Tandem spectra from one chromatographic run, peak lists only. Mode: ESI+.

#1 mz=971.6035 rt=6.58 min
104.1112 0.11
184.0732 0.05
459.2453 0.07
460.2482 0.04
478.3282 0.02
496.3377 0.38
497.3409 0.09
498.3441 0.01
518.3199 1.00
519.3222 0.29
520.3300 0.07

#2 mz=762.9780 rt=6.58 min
104.1113 0.74
105.1146 0.03
184.0729 0.02
459.2472 0.11
460.2482 0.02
478.3304 0.04
496.3368 0.16
497.3379 0.03
510.3550 0.02
515.3117 0.30
515.8129 0.16
516.3182 0.05
516.8220 0.01
517.3065 0.01
518.3193 0.97
519.3215 0.23
520.3230 0.03
762.9802 1.00

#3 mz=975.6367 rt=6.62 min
104.1115 0.04
184.0748 0.08
459.2435 0.02
478.3231 0.02
488.2545 0.02
496.3373 1.00
497.3400 0.27
498.3422 0.06
518.3196 0.13
519.3195 0.05
520.3303 0.01
522.3553 0.02

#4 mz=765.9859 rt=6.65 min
104.1126 0.42
105.1148 0.03
129.1009 0.01
184.0756 0.18
185.0796 0.01
459.2484 0.06
460.2601 0.01
478.3199 0.04
485.2607 0.01
496.3380 0.51
497.3436 0.15
498.3376 0.02
510.3470 0.01
515.3240 0.05
515.8174 0.03
516.2989 0.02
518.3211 1.00
519.3258 0.20
520.3286 0.04
522.3577 0.14
523.3675 0.06
544.3357 0.09
545.3409 0.01
688.2812 0.02
762.9753 0.03
763.4933 0.03

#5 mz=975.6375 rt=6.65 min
104.1109 0.07
184.0740 0.19
185.0770 0.01
212.1034 0.01
246.1573 0.01
356.1927 0.02
431.2370 0.02
454.3028 0.02
459.2509 0.04
478.3220 0.02
480.3047 0.01
488.2485 0.04
489.2600 0.02
496.3385 1.00
497.2831 0.01
497.3406 0.30
498.3421 0.07
504.3379 0.01
518.3216 0.36
519.3203 0.10
520.3238 0.04
522.3551 0.28
523.3572 0.07
524.3682 0.02
544.3351 0.04
559.2924 0.02
672.3753 0.01
915.5189 0.01

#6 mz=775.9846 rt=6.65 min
104.0080 0.03
104.1112 0.91
184.0760 0.18
185.0822 0.04
187.1076 0.03
391.2521 0.03
406.9700 0.03
459.2447 0.07
478.3203 0.08
486.2565 0.03
496.3408 0.69
497.3403 0.20
498.3461 0.06
502.2984 0.05
516.3044 0.04
518.3192 1.00
519.3212 0.19
520.3326 0.04
522.3589 0.14
523.3452 0.04
528.3372 0.05
528.8149 0.04
544.3386 0.26
545.3384 0.10
546.3658 0.06
625.4487 0.03
642.8228 0.04
775.9884 0.10

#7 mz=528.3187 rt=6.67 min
104.1118 1.00
146.9848 0.14
155.0120 0.10
176.9956 0.10
184.0755 0.97
185.0846 0.08
186.0812 0.12
195.0047 0.45
240.1000 0.51
313.2756 0.21
314.2769 0.11
337.2718 0.78
338.2803 0.19
339.2942 0.36
340.2920 0.22
341.3046 0.42
342.3093 0.11
439.2137 0.15
457.2259 0.09
459.2447 0.10
467.2032 0.10
475.2201 0.12
478.3296 0.18
496.3006 0.08
496.3439 0.21
497.3326 0.09
504.2803 0.09
528.3217 0.16

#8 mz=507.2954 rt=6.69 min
104.1114 0.51
155.0126 0.05
184.0735 0.90
185.0764 0.05
195.0059 0.05
228.9819 0.04
240.0980 0.04
271.9807 0.04
313.2668 0.05
337.2693 0.50
338.2708 0.08
339.2862 0.13
457.1948 0.12
458.1972 0.05
460.2524 0.04
461.2490 0.09
475.2094 1.00
476.2124 0.22
476.7711 0.04
477.2151 0.06
478.3241 0.16
479.2070 0.04
479.3257 0.04
493.2179 0.15
496.3347 0.64
497.3394 0.15
498.3374 0.04
504.2782 0.04

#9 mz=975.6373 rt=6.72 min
104.1115 0.05
184.0751 0.08
339.2857 0.02
438.2938 0.01
478.3239 0.02
480.3068 0.03
496.3367 1.00
497.3401 0.23
498.3465 0.03
502.2890 0.03
503.2930 0.01
518.3210 0.02
522.3525 0.11
523.3484 0.04
544.3354 0.02
545.3402 0.01

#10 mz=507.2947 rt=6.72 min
104.1116 0.49
155.0109 0.09
163.1513 0.05
173.0231 0.05
184.0740 1.00
185.0776 0.07
240.0981 0.05
246.9858 0.08
263.2368 0.04
313.2683 0.05
337.2714 0.83
338.2727 0.18
339.2897 0.17
340.2888 0.06
445.2738 0.11
449.1864 0.05
457.1991 0.04
461.2519 0.07
475.2094 0.71
476.2149 0.16
478.3227 0.09
479.3289 0.05
493.2230 0.05
494.2374 0.06
496.3368 0.45
497.3401 0.15
504.2953 0.06
504.3372 0.04

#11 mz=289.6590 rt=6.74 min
86.1017 0.09
104.1103 0.28
112.9962 0.12
125.0048 0.16
135.1195 0.08
149.0168 0.20
172.9565 0.17
180.9595 0.14
181.0272 0.17
184.0744 1.00
185.0756 0.10
188.9267 0.08
190.9646 0.16
196.9307 0.09
206.9386 0.09
208.9342 0.09
211.9392 0.10
214.9360 0.09
215.9387 0.09
216.9771 0.38
226.9407 0.08
228.9800 0.15
240.0994 0.19
254.9930 0.09
256.0051 0.27
258.0062 0.10
258.0332 0.09
274.9882 0.13

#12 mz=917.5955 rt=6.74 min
104.1112 0.16
184.0776 0.05
216.0668 0.06
266.2865 0.03
284.2950 0.03
308.2941 0.04
339.2887 0.63
340.2910 0.12
341.2882 0.03
419.2552 0.07
420.2794 0.05
438.2961 0.48
439.3012 0.14
462.2952 0.22
463.3045 0.04
480.3086 1.00
481.3129 0.27
482.3146 0.06
482.3606 0.06
485.2640 0.08
486.2596 0.03
496.3452 0.03
522.3535 0.23
523.3625 0.09
544.2651 0.04
544.3374 0.31
545.3401 0.08
546.3435 0.04

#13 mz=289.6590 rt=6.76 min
86.1013 0.08
104.1105 0.23
125.0042 0.23
135.1234 0.13
147.9812 0.08
149.0125 0.17
163.0145 0.11
172.9519 0.08
184.0757 1.00
190.9583 0.11
198.0893 0.11
199.9347 0.10
214.9340 0.08
216.9794 0.30
228.9786 0.18
231.9278 0.09
232.9469 0.11
237.9912 0.09
240.0992 0.16
241.1066 0.09
244.9467 0.08
246.9886 0.13
256.0051 0.29
258.0025 0.16
270.9688 0.18
272.9907 0.09
273.9907 0.09
274.0143 0.13

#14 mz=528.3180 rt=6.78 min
104.1108 1.00
105.1120 0.08
106.0523 0.05
184.0743 0.44
185.0761 0.15
186.0808 0.13
187.0790 0.06
195.0078 0.06
240.1010 0.07
313.2726 0.09
337.2765 0.06
339.2872 0.05
340.2899 0.10
341.3041 0.29
342.3069 0.07
389.3000 0.10
421.2626 0.05
459.2452 0.10
473.2630 0.05
475.2139 0.08
478.3202 0.09
485.2625 0.12
504.3382 0.11
505.3487 0.05
522.3621 0.06
523.3578 0.06
525.3556 0.18
528.3208 0.12

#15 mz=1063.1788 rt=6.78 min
104.1132 0.04
313.2675 0.02
462.3047 0.01
480.2983 0.05
480.3470 0.05
481.3330 0.02
482.3157 0.01
485.2626 0.02
496.3381 0.04
497.3393 0.02
502.3219 0.01
518.3179 0.10
522.3525 0.33
523.3548 0.11
524.3681 0.03
532.3282 0.02
544.2482 0.02
544.3328 1.00
545.3375 0.37
546.2996 0.02
546.3406 0.07
572.3773 0.02
582.3249 0.01
625.4555 0.01
687.3979 0.01
989.6743 0.02
1028.8254 0.01
1043.7139 0.02

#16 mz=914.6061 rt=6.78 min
86.1031 0.02
104.1108 0.18
184.0736 0.04
339.2849 0.09
438.2885 0.03
439.2993 0.02
462.3071 0.01
480.3024 0.06
480.3438 0.05
481.3059 0.02
485.2631 0.16
486.2607 0.05
496.3345 0.04
497.3340 0.02
518.3163 0.02
519.3201 0.01
522.3538 0.09
532.3248 0.01
542.3220 0.01
544.3344 1.00
545.2551 0.01
545.3367 0.27
546.3433 0.05
547.2731 0.01
559.3006 0.01
618.3578 0.03
619.3536 0.01

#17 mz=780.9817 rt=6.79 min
104.1110 0.25
184.0725 0.17
197.1207 0.04
339.2899 0.04
393.2577 0.10
409.2015 0.04
413.3428 0.04
438.2941 0.06
459.2609 0.05
463.2933 0.04
480.3136 0.09
481.3118 0.12
482.3117 0.06
485.2543 0.05
496.3337 0.12
497.3401 0.09
510.3584 0.04
518.2458 0.06
518.3393 0.09
520.3133 0.04
522.3517 1.00
523.3601 0.50
524.3651 0.06
542.3022 0.07
544.3396 0.28
545.3378 0.08
591.2862 0.04
684.2930 0.03

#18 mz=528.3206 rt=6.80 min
104.1102 1.00
106.0537 0.10
106.1166 0.13
155.0125 0.28
176.9946 0.10
184.0743 0.58
185.0790 0.17
186.0804 0.22
195.0008 0.18
216.0639 0.12
240.1059 0.11
313.2683 0.18
337.2725 0.21
338.2725 0.12
339.2866 0.18
340.2960 0.17
341.2994 0.60
342.3027 0.14
389.3000 0.54
390.3003 0.17
421.2646 0.17
459.2470 0.13
473.2587 0.26
478.3213 0.30
504.3441 0.12
522.3567 0.17
525.3584 0.26
528.3154 0.26

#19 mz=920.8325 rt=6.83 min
104.1114 0.37
161.0974 0.12
217.1173 0.12
243.1110 0.41
299.1330 0.12
314.1433 0.40
315.1314 0.31
332.1453 0.18
337.1635 0.14
356.1943 0.24
438.2974 0.81
454.2758 0.22
455.2923 0.19
468.3104 0.37
480.3148 0.16
481.3276 0.16
496.3372 0.48
518.3031 0.21
522.3391 0.39
544.3323 1.00
545.3364 0.65
546.3516 0.16
552.3220 0.11
556.2889 0.12
595.3619 0.12
621.2623 0.14
621.2970 0.16
646.3243 0.18

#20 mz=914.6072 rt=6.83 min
104.1113 0.13
155.0113 0.01
184.0778 0.02
197.1316 0.02
229.0570 0.02
339.2390 0.01
339.2892 0.05
426.1956 0.02
459.2455 0.02
469.3116 0.01
478.3326 0.01
480.2997 0.03
481.3457 0.01
485.2614 0.17
486.2669 0.03
488.2764 0.02
496.3338 0.04
497.3464 0.01
504.3391 0.01
510.3421 0.02
518.3314 0.03
519.3245 0.03
522.3507 0.04
523.3478 0.03
544.2502 0.04
544.3336 1.00
545.3409 0.26
546.3337 0.06

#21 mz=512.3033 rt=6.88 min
104.1115 0.27
105.1152 0.02
125.0015 0.01
184.0747 1.00
185.0784 0.06
258.1107 0.03
327.2858 0.04
337.2722 0.03
338.2772 0.01
339.2871 0.01
492.3418 0.06
493.3479 0.02
509.3775 0.04
510.2751 0.01
510.3529 0.39

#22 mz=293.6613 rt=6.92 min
86.0991 0.04
104.1094 0.27
107.0917 0.03
112.9956 0.09
118.9267 0.03
125.0026 0.05
131.0051 0.06
136.9392 0.03
149.0170 0.07
165.0304 0.03
167.0264 0.05
172.9528 0.07
180.9643 0.05
184.0748 1.00
185.0779 0.05
190.9647 0.17
192.9532 0.05
198.9685 0.16
203.0640 0.03
210.9650 0.05
216.9797 0.18
224.0988 0.05
226.0161 0.03
228.9789 0.16
229.9793 0.03
240.0962 0.07
244.0245 0.04
258.0441 0.08

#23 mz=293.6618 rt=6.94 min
86.0993 0.08
104.1106 0.35
112.9948 0.20
125.0027 0.25
131.0029 0.12
136.9339 0.12
149.0154 0.22
154.9456 0.04
162.9506 0.07
163.0177 0.05
167.0258 0.08
172.9537 0.17
180.9580 0.09
181.0305 0.06
184.0747 1.00
185.0719 0.07
190.9644 0.10
192.9559 0.15
198.9685 0.10
199.9783 0.05
210.9649 0.08
216.9788 0.52
228.9780 0.32
236.9857 0.05
240.0980 0.09
244.0412 0.05
246.9835 0.14
276.0451 0.05

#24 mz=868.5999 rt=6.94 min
88.0449 0.02
104.1119 0.27
133.0724 0.02
173.0008 0.02
181.1298 0.02
197.0870 0.02
203.1040 0.04
211.1471 0.02
262.0963 0.02
318.0640 0.03
341.3090 0.03
342.2612 0.02
356.1942 0.03
467.2512 0.02
497.3308 0.02
511.2780 0.24
512.2820 0.08
513.2924 0.02
518.3109 0.02
519.3176 0.02
532.3286 0.03
544.3320 0.03
545.3405 0.02
548.3616 0.02
570.3491 1.00
571.3530 0.29
572.3620 0.09
838.5190 0.02

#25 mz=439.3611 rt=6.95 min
95.0915 0.08
97.0812 0.04
112.0915 0.10
113.0735 0.05
114.1057 0.10
115.0924 0.12
116.0734 0.30
123.1203 0.03
130.1030 0.08
135.1182 0.04
155.0135 0.05
158.0950 0.99
159.0995 0.11
164.0795 0.04
175.0799 0.04
175.1206 0.87
184.0746 0.04
266.2843 0.13
267.2826 0.04
284.2974 0.06
336.3263 0.04
376.3345 0.04
379.3263 0.09
380.3130 0.27
381.3198 0.11
422.3380 0.16
423.3371 0.05
439.3613 1.00

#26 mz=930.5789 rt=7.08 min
135.0100 0.01
155.0133 0.02
184.0730 0.01
198.0551 0.01
216.0639 0.03
219.1254 0.02
267.2693 0.01
313.2625 0.01
339.3061 0.01
341.3028 1.00
342.3051 0.25
343.3079 0.04
461.2626 0.02
469.2714 0.02
480.3014 0.02
482.3195 0.15
483.3272 0.05
484.3183 0.01
487.2133 0.02
496.3196 0.01
496.3550 0.02
498.2470 0.01
518.3096 0.02
522.3456 0.01
524.3152 0.01
524.3914 0.01
547.3552 0.02
558.3447 0.02

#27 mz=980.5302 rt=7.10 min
175.1150 0.07
184.0707 0.11
257.1260 0.07
328.1990 0.07
341.2993 0.08
356.1881 0.19
471.2419 0.07
488.2622 0.06
495.3337 0.06
496.3388 0.36
497.3454 0.06
504.3208 0.06
518.3175 0.09
524.3691 0.45
525.3799 0.15
526.3177 0.07
532.3425 0.09
536.3751 0.06
537.3760 0.06
546.2983 0.07
546.3513 1.00
547.3137 0.06
547.3616 0.31
548.2848 0.09
548.3660 0.14
559.2957 0.06
571.3741 0.06
672.3768 0.07

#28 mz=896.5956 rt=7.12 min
104.1133 0.06
146.9824 0.06
169.0308 0.03
184.0737 0.09
185.0749 0.02
197.0866 0.02
245.2203 0.02
260.0514 0.02
337.2646 0.02
339.2866 0.02
341.3042 0.12
342.3095 0.05
354.3052 0.02
465.3016 0.02
482.3234 0.02
487.2792 0.29
488.2871 0.08
519.3282 0.02
524.3733 0.03
526.3111 0.05
537.2878 0.02
544.3476 0.02
546.2657 0.04
546.3516 1.00
547.3534 0.33
548.3559 0.05
549.3572 0.03
815.4727 0.02

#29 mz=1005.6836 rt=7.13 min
184.0741 0.48
185.0771 0.03
341.3035 0.10
342.3059 0.02
464.3149 0.04
465.3136 0.01
482.3216 0.24
483.3251 0.04
504.3070 0.01
506.3542 0.01
522.3525 0.03
524.3693 1.00
525.3734 0.28
526.2957 0.03
526.3727 0.05
546.3522 0.03
1001.5964 0.01

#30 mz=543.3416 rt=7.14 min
86.1014 0.06
104.1101 0.09
146.9839 0.79
164.9942 0.02
184.0408 0.01
184.0739 0.13
240.1003 0.07
255.1324 0.01
285.2757 0.02
339.2999 0.01
341.3032 0.47
342.3129 0.04
363.2820 0.03
368.2516 0.01
477.2349 0.04
478.2333 0.01
483.2394 0.02
485.2635 0.11
486.2693 0.04
487.2780 1.00
488.2797 0.05
495.2424 0.03
534.2408 0.02
538.2472 0.01
543.3445 0.02

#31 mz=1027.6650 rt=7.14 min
104.1122 0.02
146.9846 0.03
184.0734 0.29
185.0818 0.03
339.2770 0.02
341.3055 0.02
342.3090 0.03
482.3114 0.05
483.3197 0.03
485.3365 0.02
487.2718 0.06
488.2839 0.02
504.3024 0.30
505.3068 0.07
522.3528 0.03
524.3669 0.14
525.3737 0.07
526.2834 0.02
544.3370 0.09
546.3508 1.00
547.3535 0.33
548.2917 0.19
548.3640 0.14
549.2995 0.06
549.3659 0.02
574.3811 0.02
575.4014 0.02
576.3923 0.02

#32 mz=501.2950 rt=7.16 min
120.9700 0.02
146.0008 0.02
164.0117 0.02
195.0036 0.03
341.3038 0.16
342.3079 0.02
381.2972 0.02
443.2515 0.12
461.2619 1.00
462.2656 0.07
477.2290 0.05
478.2333 0.02
495.2383 0.04
496.2325 0.01

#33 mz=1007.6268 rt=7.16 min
184.0744 0.43
185.0777 0.03
216.0643 0.01
310.3106 0.01
341.3039 0.33
342.3072 0.08
421.2684 0.04
422.2677 0.01
464.3126 0.16
465.3167 0.05
482.3224 0.98
483.3259 0.28
484.3272 0.04
504.3049 0.06
505.3029 0.02
506.3638 0.02
508.3053 0.02
522.3552 0.06
523.3600 0.03
524.2862 0.02
524.3691 1.00
525.3724 0.29
526.3006 0.08
526.3752 0.06
527.2911 0.02
546.3535 0.02
1001.5888 0.01

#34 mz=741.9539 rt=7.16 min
179.1020 0.01
191.0322 0.01
198.0470 0.01
216.0666 0.06
310.3138 0.03
335.1210 0.01
341.3041 0.52
342.3067 0.16
343.2702 0.01
343.3107 0.02
357.1863 0.01
370.1604 0.01
417.1263 0.01
421.2654 0.05
455.2924 0.02
461.2662 0.02
464.3094 0.29
465.3102 0.04
466.3297 0.01
482.1908 0.02
482.3219 1.00
483.3228 0.25
484.3251 0.03
504.3018 0.10
505.3169 0.02
538.2912 0.02
546.3502 0.01
582.2369 0.02

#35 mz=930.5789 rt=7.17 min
123.0472 0.02
155.0102 0.02
184.0749 0.21
198.0526 0.04
216.0667 0.05
267.2506 0.02
310.3111 0.04
341.3036 0.66
342.3039 0.17
421.2743 0.08
448.3344 0.01
464.3120 0.30
465.3124 0.08
466.3111 0.03
482.1632 0.02
482.3202 1.00
483.2426 0.02
483.3224 0.20
484.3276 0.04
508.3111 0.02
522.3654 0.02
524.3019 0.01
524.3644 0.20
525.3818 0.05
526.3140 0.03
526.3870 0.02
546.3452 0.04
778.5389 0.01

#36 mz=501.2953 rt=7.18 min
120.9706 0.02
146.0017 0.02
164.0132 0.02
195.0023 0.03
308.9408 0.02
341.3043 0.16
342.3052 0.01
364.9655 0.01
381.2933 0.03
443.2519 0.14
444.2552 0.01
461.2616 1.00
462.2660 0.07
477.2282 0.07
478.2322 0.02
495.2399 0.04

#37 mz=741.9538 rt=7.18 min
155.0138 0.01
184.0709 0.01
198.0437 0.01
216.0633 0.03
310.3098 0.03
341.3041 0.49
342.3078 0.11
343.3060 0.02
395.2823 0.01
421.2650 0.08
438.2907 0.01
461.2629 0.02
464.3141 0.20
465.3173 0.07
466.3155 0.02
478.3202 0.01
480.3023 0.01
482.3223 1.00
483.3255 0.28
484.2383 0.01
484.3339 0.04
504.3030 0.14
505.3104 0.04
526.2806 0.01
582.2333 0.01
600.2358 0.02
643.2766 0.02

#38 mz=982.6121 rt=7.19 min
341.3052 0.08
342.3028 0.02
461.2608 0.01
464.3097 0.09
465.3144 0.03
482.2480 0.01
482.3222 0.77
483.3252 0.22
484.3277 0.05
496.3428 0.03
497.3441 0.03
498.3422 0.01
504.3053 1.00
505.3077 0.18
506.3129 0.02
524.3693 0.02
546.3531 0.02

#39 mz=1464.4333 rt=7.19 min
341.3054 0.02
342.3054 0.02
464.3201 0.03
465.2988 0.02
482.3214 1.00
483.3259 0.23
484.3247 0.11
496.3526 0.03
497.3459 0.02
504.3073 0.18
505.3128 0.03
524.3720 0.48
525.3736 0.16
963.6415 0.45
964.5635 0.03
964.6427 0.26
965.6578 0.07
966.6512 0.02
979.6472 0.02
985.6219 0.32
986.6352 0.09
987.6013 0.02
1005.6921 0.02
1006.6992 0.03
1007.6063 0.04
1008.6298 0.02
1444.9718 0.03
1445.9821 0.03

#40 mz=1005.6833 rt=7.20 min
104.1113 0.03
184.0751 0.07
341.3039 0.05
464.3112 0.03
482.3216 0.16
483.3258 0.03
506.3578 0.02
524.3685 1.00
525.3719 0.28
526.2983 0.01
526.3759 0.04

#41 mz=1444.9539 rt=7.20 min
341.3060 0.01
482.3212 0.65
483.3261 0.16
484.3248 0.02
524.3743 0.04
525.3771 0.02
963.6415 1.00
964.6461 0.60
965.6479 0.12
966.6585 0.03
1444.9607 0.08

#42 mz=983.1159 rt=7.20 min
341.3027 0.04
461.2602 0.01
464.3130 0.03
465.3132 0.01
482.3233 0.50
483.3291 0.12
484.3366 0.01
496.3397 0.02
497.3526 0.01
504.3040 1.00
505.3138 0.20
506.3154 0.02
524.3730 0.06
525.3594 0.01
526.3158 0.01
546.3495 0.06
547.3534 0.02

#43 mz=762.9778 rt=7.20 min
104.1120 0.10
184.0743 0.16
185.0799 0.03
216.0536 0.02
310.3071 0.01
341.3031 0.10
342.3080 0.03
343.3140 0.01
363.0291 0.01
421.2789 0.01
464.3162 0.03
465.3085 0.02
482.3203 0.17
483.2577 0.01
483.3266 0.08
504.3046 0.05
505.3134 0.02
506.3661 0.04
524.3684 1.00
525.2747 0.01
525.3710 0.38
526.2885 0.01
526.3777 0.05
546.3492 0.06
547.3581 0.02
582.2201 0.01
643.2745 0.01
661.2937 0.01

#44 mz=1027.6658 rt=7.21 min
104.1116 0.06
184.0752 0.04
482.3219 0.02
487.2808 0.04
504.3035 0.07
505.3102 0.02
506.3632 0.01
524.3681 0.41
525.3737 0.13
526.3722 0.02
546.3513 1.00
547.3538 0.31
548.2968 0.04
548.3528 0.05
549.3003 0.02

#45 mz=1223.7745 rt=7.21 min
344.3069 0.04
482.3224 0.62
483.3271 0.28
504.2971 0.07
524.3666 1.00
525.3733 0.19
526.3914 0.05
546.3441 0.29
963.6429 0.10
964.6070 0.05

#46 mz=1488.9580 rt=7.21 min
482.3236 0.06
483.3283 0.02
524.3683 1.00
525.3725 0.28
526.3228 0.01
526.3719 0.05
527.3728 0.01
963.6346 0.09
964.6551 0.04
965.6602 0.02
1005.6923 0.24
1006.6939 0.12
1007.6314 0.02
1007.6948 0.04
1008.6285 0.02
1047.7412 0.02
1048.7539 0.02
1487.0277 0.01

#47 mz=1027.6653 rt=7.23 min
104.1105 0.08
184.0722 0.01
487.2737 0.05
488.2942 0.03
504.3036 0.02
505.3114 0.01
524.2977 0.01
524.3673 0.20
525.3700 0.04
526.3767 0.01
546.3502 1.00
547.3536 0.24
548.2986 0.02
548.3584 0.05
550.3768 0.01

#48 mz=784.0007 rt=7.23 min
104.1123 0.11
105.1168 0.02
184.0735 0.09
482.3195 0.02
487.2441 0.01
506.3523 0.04
524.3100 0.04
524.3683 1.00
525.3735 0.30
526.3220 0.02
526.3687 0.04
546.3516 0.19
547.3536 0.03

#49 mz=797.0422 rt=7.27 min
104.1107 0.26
146.9951 0.01
177.1146 0.02
184.0751 0.07
319.2350 0.01
338.2715 0.01
341.3041 0.03
465.3129 0.01
482.3302 0.01
487.2766 0.07
488.2849 0.03
506.3535 0.02
507.3618 0.01
510.3513 0.01
518.3840 0.01
524.3712 1.00
525.3718 0.30
526.3762 0.06
538.3876 0.02
546.3507 0.94
547.1776 0.01
547.2924 0.02
547.3546 0.23
548.3593 0.05
549.3565 0.01
550.3678 0.01
627.4646 0.02
628.4808 0.01

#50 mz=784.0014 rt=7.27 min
104.1095 0.10
159.1151 0.02
175.1043 0.01
184.0752 0.26
282.0813 0.02
341.3012 0.03
482.3198 0.02
483.1984 0.02
483.3254 0.01
487.2722 0.02
491.7791 0.02
496.3427 0.01
499.2501 0.01
504.1314 0.01
504.2956 0.02
509.3206 0.01
511.7762 0.01
524.3710 1.00
525.3716 0.33
526.2926 0.02
526.3772 0.02
543.3739 0.01
546.3513 0.24
547.3466 0.03
548.3526 0.02

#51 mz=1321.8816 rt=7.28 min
104.1101 0.02
482.3149 0.03
522.3605 0.02
524.3712 1.00
525.3782 0.25
526.3685 0.08
527.3716 0.03
546.3517 0.18
547.3534 0.05
627.4640 0.03
1047.7665 0.15
1048.7456 0.09
1049.7521 0.08
1069.7329 0.06
1070.7172 0.03
1071.6624 0.08
1071.7302 0.05

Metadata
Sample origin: Mus musculus
Acquired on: maXis 4G
Study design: Mice were gavaged with vehicle or bile acids (glycocholic, taurocholic, a mix of novel phenylalanocholic, leucocholic and tyrosocholic acids, and PLT). Feces, blood and gut and liver tissues were sampled to follow bile acid metabolism and distribution.
Run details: treatment: PLT bile acid gavage; extract: methanol-water (7:3); material: ileum
Project: Bile acids gavage experiment
Tags: bile acids, mice
Repository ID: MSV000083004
